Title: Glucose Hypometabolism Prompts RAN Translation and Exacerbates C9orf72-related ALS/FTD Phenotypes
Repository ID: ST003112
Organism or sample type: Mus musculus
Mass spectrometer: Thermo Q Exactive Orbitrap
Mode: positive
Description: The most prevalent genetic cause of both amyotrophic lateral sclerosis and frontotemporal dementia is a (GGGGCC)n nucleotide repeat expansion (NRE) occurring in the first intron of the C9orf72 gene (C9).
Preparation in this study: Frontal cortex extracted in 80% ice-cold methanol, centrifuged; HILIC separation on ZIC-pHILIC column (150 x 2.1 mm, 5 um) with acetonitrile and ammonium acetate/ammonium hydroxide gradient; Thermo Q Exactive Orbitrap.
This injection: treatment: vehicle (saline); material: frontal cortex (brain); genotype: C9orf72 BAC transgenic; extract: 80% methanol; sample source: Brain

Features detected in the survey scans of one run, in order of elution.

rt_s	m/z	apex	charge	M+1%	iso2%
424	274.142	3.1e4	-	-	-
424	172.096	2.9e4	-	-	-
424	398.165	2.8e4	-	-	-
424	461.208	2.7e4	-	-	-
424	72.766	2.1e4	-	-	-
425	400.181	2.1e5	1	12	-
425	278.170	8.8e4	-	-	-
425	291.086	5.1e4	-	-	-
425	288.227	4.3e4	-	-	-
425	265.153	4.2e4	-	-	-
425	131.117	2.7e4	-	-	-
425	221.115	2.7e4	-	-	-
425	138.066	2.6e4	-	-	-
426	175.071	1.9e5	-	-	-
426	162.148	4.7e4	-	-	-
426	264.081	4.7e4	-	-	-
426	145.096	3.5e4	-	-	-
426	216.160	3.4e4	-	-	-
426	251.184	3.1e4	-	-	-
426	311.126	3.0e4	-	-	-
426	511.181	2.3e4	-	-	-
426	433.080	2.1e4	-	-	-
426	154.049	1.9e4	-	-	-
427	166.107	1.1e5	-	-	-
427	423.133	6.5e4	-	-	-
427	132.108	4.0e4	-	-	-
427	247.095	2.9e4	-	-	-
427	131.089	1.9e4	-	-	-
427	147.055	1.7e4	-	-	-
429	133.071	1.3e5	-	-	-
429	132.107	9.6e4	-	-	-
429	203.102	7.8e4	-	-	-
429	248.162	2.8e4	-	-	-
429	684.200	2.6e4	-	-	-
429	252.108	2.4e4	-	-	-
429	174.123	1.9e4	-	-	-
429	199.107	1.9e4	-	-	-
429	354.283	1.8e4	-	-	-
429	196.080	1.7e4	-	-	-
429	219.173	1.7e4	-	-	-
430	430.155	1.2e5	-	-	-
430	270.147	1.2e5	1	12	-
430	227.138	6.7e4	-	-	-
430	171.027	4.1e4	-	-	-
430	441.269	2.3e4	-	-	-
430	230.157	1.9e4	-	-	-
430	198.127	1.6e4	-	-	-
431	176.128	1.2e5	-	-	-
431	139.017	7.2e4	-	-	-
431	225.083	3.7e4	-	-	-
431	261.154	2.1e4	-	-	-
431	225.195	1.7e4	-	-	-
431	611.182	1.7e4	-	-	-
433	162.067	7.1e4	-	-	-
433	164.091	6.2e4	-	-	-
433	176.065	3.2e4	-	-	-
433	162.066	2.7e4	-	-	-
433	163.123	1.7e4	-	-	-
433	188.091	1.6e4	-	-	-
434	222.013	2.2e4	-	-	-
434	168.076	1.8e4	-	-	-
435	145.049	2.2e5	1	7	-
435	84.044	7.4e4	-	-	-
435	163.073	4.5e4	-	-	-
435	256.164	1.8e4	-	-	-
435	377.227	1.8e4	-	-	-
436	206.039	1.7e5	-	-	-
436	127.086	1.6e5	1	8	-
436	124.039	5.6e4	-	-	-
436	178.085	4.3e4	-	-	-
436	730.164	3.8e4	-	-	-
436	282.075	2.7e4	-	-	-
436	187.057	2.7e4	-	-	-
436	244.066	2.0e4	-	-	-
436	246.144	2.0e4	-	-	-
438	135.091	9.7e4	-	-	-
438	130.122	5.2e4	-	-	-
438	170.081	2.6e4	-	-	-
438	282.025	2.3e4	-	-	-
438	266.047	2.2e4	-	-	-
438	260.043	2.1e4	-	-	-
438	100.050	2.0e4	-	-	-
438	184.057	1.9e4	-	-	-
438	191.138	1.8e4	-	-	-
438	290.053	1.7e4	-	-	-
438	323.051	1.6e4	-	-	-
439	196.107	1.4e5	1	9	-
439	162.081	6.5e4	-	-	-
439	85.039	2.2e4	-	-	-
439	288.042	2.0e4	-	-	-
439	199.000	1.9e4	-	-	-
439	253.179	1.7e4	-	-	-
440	217.096	2.2e4	-	-	-
440	164.006	2.1e4	-	-	-
442	164.106	1.3e5	-	-	-
442	224.185	2.3e4	-	-	-
442	275.159	1.6e4	-	-	-
444	162.008	4.3e4	-	-	-
444	179.994	3.9e4	-	-	-
444	129.146	1.9e4	-	-	-
444	189.019	1.6e4	-	-	-
446	246.157	2.3e4	-	-	-
447	316.222	3.5e4	-	-	-
447	163.139	2.4e4	-	-	-
448	90.091	2.3e5	-	-	-
448	126.066	7.2e4	-	-	-
448	136.086	3.8e4	-	-	-
448	153.076	2.8e4	-	-	-
448	223.051	1.6e4	-	-	-
450	258.107	1.3e5	-	-	-
450	365.126	8.3e4	-	-	-
450	204.086	6.7e4	-	-	-
450	194.102	5.6e4	-	-	-
450	348.076	3.2e4	-	-	-
450	342.059	2.2e4	-	-	-
450	76.039	2.1e4	-	-	-
450	204.133	1.7e4	-	-	-
450	130.061	1.7e4	-	-	-
450	303.064	1.6e4	-	-	-
451	245.089	4.9e4	-	-	-
451	357.150	4.2e4	-	-	-
451	244.104	3.0e4	-	-	-
451	205.107	1.7e4	-	-	-
451	383.086	1.6e4	-	-	-
452	367.142	2.7e5	-	-	-
452	159.091	1.0e5	-	-	-
452	146.060	7.4e4	-	-	-
452	144.080	4.4e4	-	-	-
452	246.078	2.8e4	-	-	-
452	288.055	2.2e4	-	-	-
452	132.080	2.1e4	-	-	-
452	170.059	2.1e4	-	-	-
452	685.200	1.7e4	-	-	-
454	249.060	8.0e4	-	-	-
454	282.047	7.1e4	-	-	-
454	150.054	5.6e4	-	-	-
454	222.096	4.2e4	-	-	-
454	455.179	3.9e4	-	-	-
454	117.065	3.4e4	-	-	-
454	118.065	3.3e4	-	-	-
454	348.065	3.0e4	-	-	-
455	158.081	1.3e5	-	-	-
455	208.063	4.6e4	-	-	-
455	162.112	3.4e4	-	-	-
455	185.091	3.1e4	-	-	-
455	113.047	2.7e4	-	-	-
455	236.148	1.8e4	-	-	-
455	239.102	1.7e4	-	-	-
455	130.065	1.7e4	-	-	-
455	758.218	1.6e4	-	-	-
456	104.052	1.9e5	-	-	-
456	188.127	1.4e5	1	12	-
456	194.022	9.4e4	-	-	-
456	151.057	6.2e4	-	-	-
456	368.146	4.1e4	-	-	-
456	151.055	3.4e4	-	-	-
456	289.052	2.7e4	-	-	-
456	232.048	2.6e4	-	-	-
456	176.091	2.6e4	-	-	-
456	191.084	2.4e4	-	-	-
456	270.057	2.4e4	-	-	-
456	254.030	2.3e4	-	-	-
456	210.112	2.2e4	-	-	-
456	81.046	2.0e4	-	-	-
456	173.164	1.7e4	-	-	-
456	234.014	1.6e4	-	-	-
457	224.112	6.7e4	-	-	-
457	246.095	4.4e4	-	-	-
457	132.065	4.4e4	-	-	-
457	311.034	2.9e4	-	-	-
457	165.102	2.8e4	-	-	-
457	163.125	2.6e4	-	-	-
457	276.024	2.4e4	-	-	-
457	308.085	2.3e4	-	-	-
457	217.068	2.2e4	-	-	-
457	175.086	1.9e4	-	-	-
457	178.035	1.8e4	-	-	-
457	159.099	1.8e4	-	-	-
457	352.010	1.8e4	-	-	-
459	150.112	7.6e4	-	-	-
459	309.137	4.2e4	-	-	-
459	175.107	3.3e4	-	-	-
459	219.079	2.1e4	-	-	-
459	189.123	1.8e4	-	-	-
459	184.096	1.7e4	-	-	-
459	159.076	1.6e4	-	-	-
460	283.139	9.1e4	-	-	-
460	319.139	2.0e4	-	-	-
461	153.102	3.3e4	-	-	-
461	180.032	1.8e4	-	-	-
461	188.091	1.6e4	-	-	-
463	168.065	1.2e5	-	-	-
463	216.079	4.2e4	-	-	-
463	262.175	4.0e4	-	-	-
463	173.078	3.8e4	-	-	-
463	111.091	3.1e4	-	-	-
463	227.113	2.8e4	-	-	-
463	178.107	2.8e4	-	-	-
463	160.108	2.3e4	-	-	-
463	134.071	2.2e4	-	-	-
463	352.122	2.1e4	-	-	-
463	98.060	1.9e4	-	-	-
464	222.004	2.4e5	1	8	-
464	129.102	9.6e4	-	-	-
464	152.056	7.7e4	-	-	-
464	174.038	5.5e4	-	-	-
464	181.096	3.8e4	-	-	-
464	186.075	3.3e4	-	-	-
464	126.074	1.8e4	-	-	-
465	199.038	1.2e5	-	-	-
465	196.096	6.5e4	-	-	-
465	203.102	5.7e4	-	-	-
465	169.096	4.0e4	-	-	-
465	288.202	3.8e4	-	-	-
465	145.985	3.4e4	-	-	-
465	321.912	1.8e4	-	-	-
467	148.060	1.8e5	-	-	-
467	262.981	8.4e4	-	-	-
467	150.077	7.5e4	-	-	-
467	168.945	3.0e4	-	-	-
467	344.983	2.1e4	-	-	-
467	263.030	1.9e4	-	-	-
467	210.956	1.6e4	-	-	-
467	400.886	1.6e4	-	-	-
468	128.953	2.3e5	-	-	-
468	144.927	5.9e4	-	-	-
468	247.003	5.1e4	-	-	-
468	148.042	3.4e4	-	-	-
468	195.112	3.2e4	-	-	-
468	329.004	3.0e4	-	-	-
468	316.079	2.9e4	-	-	-
468	218.033	2.5e4	-	-	-
468	186.995	2.4e4	-	-	-
468	244.931	2.4e4	-	-	-
468	122.547	2.0e4	-	-	-
469	198.123	7.1e4	-	-	-
469	220.970	2.3e4	-	-	-
469	147.055	2.1e4	-	-	-
469	226.072	1.8e4	-	-	-
471	227.085	4.0e4	-	-	-
471	261.180	4.0e4	-	-	-
471	106.065	3.0e4	-	-	-
471	330.058	2.3e4	-	-	-
471	257.148	2.1e4	-	-	-
471	283.115	2.1e4	-	-	-
471	302.973	1.8e4	-	-	-
472	234.169	2.4e4	-	-	-
472	163.127	2.4e4	-	-	-
472	113.090	1.9e4	-	-	-
473	155.081	1.4e5	1	8	-
473	144.101	9.7e4	-	-	-
473	113.107	8.1e4	-	-	-
473	165.136	2.4e4	-	-	-
473	407.183	2.4e4	-	-	-
473	235.091	1.6e4	-	-	-
474	166.107	1.1e5	-	-	-
474	174.112	3.7e4	-	-	-
474	266.149	2.8e4	-	-	-
474	241.079	2.0e4	-	-	-
474	276.125	2.0e4	-	-	-
474	186.148	2.0e4	-	-	-
474	199.068	1.7e4	-	-	-
474	362.085	1.7e4	-	-	-
474	383.216	1.6e4	-	-	-
476	269.123	6.0e4	-	-	-
476	334.963	5.1e4	-	-	-
476	257.073	5.0e4	-	-	-
476	235.912	2.9e4	-	-	-
476	316.953	2.3e4	-	-	-
476	218.211	1.8e4	-	-	-
476	178.143	1.6e4	-	-	-
477	244.078	1.9e5	1	9	-
477	117.102	6.3e4	-	-	-
477	284.159	4.5e4	-	-	-
477	251.138	4.4e4	-	-	-
477	228.195	3.4e4	-	-	-
477	100.039	2.9e4	-	-	-
477	158.012	2.6e4	-	-	-
477	261.120	2.2e4	-	-	-
477	218.936	2.2e4	-	-	-
477	232.169	1.9e4	-	-	-
477	122.081	1.6e4	-	-	-
477	271.139	1.5e4	-	-	-
478	132.076	2.6e5	-	-	-
478	213.123	1.9e5	-	-	-
478	134.117	1.5e5	-	-	-
478	212.127	1.5e5	-	-	-
478	190.107	1.1e5	-	-	-
478	305.161	8.6e4	-	-	-
478	339.132	8.2e4	-	-	-
478	151.075	8.1e4	-	-	-
478	135.002	7.6e4	-	-	-
478	166.072	7.5e4	-	-	-
478	147.076	5.4e4	-	-	-
478	216.122	5.3e4	-	-	-
478	141.102	4.9e4	-	-	-
478	252.015	3.8e4	-	-	-
478	146.117	3.6e4	-	-	-
478	292.991	2.2e4	-	-	-
478	304.165	1.8e4	-	-	-
478	167.117	1.7e4	-	-	-
478	154.049	1.7e4	-	-	-
480	228.097	8.5e4	-	-	-
480	192.122	7.0e4	-	-	-
480	161.107	6.6e4	-	-	-
480	233.914	4.1e4	-	-	-
480	236.037	3.8e4	-	-	-
480	239.138	3.8e4	-	-	-
480	228.083	3.0e4	-	-	-
480	126.102	2.9e4	-	-	-
480	170.117	2.6e4	-	-	-
480	216.142	2.0e4	-	-	-
481	152.070	1.8e5	-	-	-
481	290.268	2.6e4	-	-	-
482	103.086	1.5e5	-	-	-
482	131.081	5.4e4	-	-	-
482	163.139	2.6e4	-	-	-
482	392.286	2.3e4	-	-	-
482	214.126	2.2e4	-	-	-
482	194.153	1.9e4	-	-	-
483	215.138	2.0e5	-	-	-
483	183.120	9.4e4	-	-	-
483	118.081	8.6e4	-	-	-
483	400.242	4.5e4	-	-	-
483	245.149	4.5e4	-	-	-
483	127.050	3.7e4	-	-	-
483	207.080	2.7e4	-	-	-
483	281.148	2.3e4	-	-	-
483	213.130	2.1e4	-	-	-
483	252.064	2.0e4	-	-	-
483	186.112	1.9e4	-	-	-
483	142.097	1.8e4	-	-	-
483	377.227	1.7e4	-	-	-
484	217.117	1.9e5	1	9	-
484	116.065	1.7e5	-	-	-
484	137.070	9.6e4	-	-	-
484	279.062	5.3e4	-	-	-
484	263.084	3.3e4	-	-	-
484	320.038	2.7e4	-	-	-
484	145.133	2.4e4	-	-	-
484	184.107	2.1e4	-	-	-
484	214.098	2.1e4	-	-	-
484	233.112	2.0e4	-	-	-
484	198.127	1.9e4	-	-	-
484	120.101	1.5e4	-	-	-
486	94.065	2.5e5	1	6	-
486	287.116	1.0e5	-	-	-
486	119.083	5.7e4	-	-	-
486	128.081	4.8e4	-	-	-
486	156.101	3.7e4	-	-	-
486	252.143	3.2e4	-	-	-
486	275.159	3.2e4	-	-	-
486	240.065	3.1e4	-	-	-
486	143.117	2.9e4	-	-	-
486	161.070	2.7e4	-	-	-
486	134.059	2.6e4	-	-	-
486	92.070	2.4e4	-	-	-
486	371.238	2.2e4	-	-	-
486	260.043	2.0e4	-	-	-
486	228.122	1.9e4	-	-	-
486	219.174	1.6e4	-	-	-
486	179.127	1.6e4	-	-	-
487	146.165	1.4e5	-	-	-
487	162.049	7.5e4	-	-	-
487	164.143	5.1e4	-	-	-
487	405.198	4.0e4	-	-	-
487	158.165	3.3e4	-	-	-
487	257.080	3.1e4	-	-	-
487	397.254	2.3e4	-	-	-
487	136.042	1.8e4	-	-	-
488	214.090	1.2e5	-	-	-
488	219.018	1.1e5	-	-	-
488	118.090	1.1e5	-	-	-
488	220.070	9.7e4	-	-	-
488	185.021	6.4e4	-	-	-
488	206.991	5.9e4	-	-	-
488	247.078	5.7e4	-	-	-
488	184.096	4.6e4	-	-	-
488	133.076	3.5e4	-	-	-
488	124.024	3.4e4	-	-	-
488	140.070	2.5e4	-	-	-
488	192.101	2.5e4	-	-	-
488	137.059	2.2e4	-	-	-
488	140.081	2.2e4	-	-	-
488	153.040	2.1e4	-	-	-
489	327.157	1.8e5	1	20	-
489	113.071	1.5e5	-	-	-
489	347.106	1.4e5	-	-	-
489	231.133	1.1e5	-	-	-
489	302.206	1.1e5	1	23	-
489	163.053	1.1e5	-	-	-
489	245.160	9.8e4	-	-	-
489	205.118	6.9e4	-	-	-
489	250.050	6.3e4	-	-	-
489	239.087	5.1e4	-	-	-
489	221.016	5.0e4	-	-	-
489	276.065	4.4e4	-	-	-
489	193.143	3.8e4	-	-	-
489	240.108	3.8e4	-	-	-
489	241.102	3.8e4	-	-	-
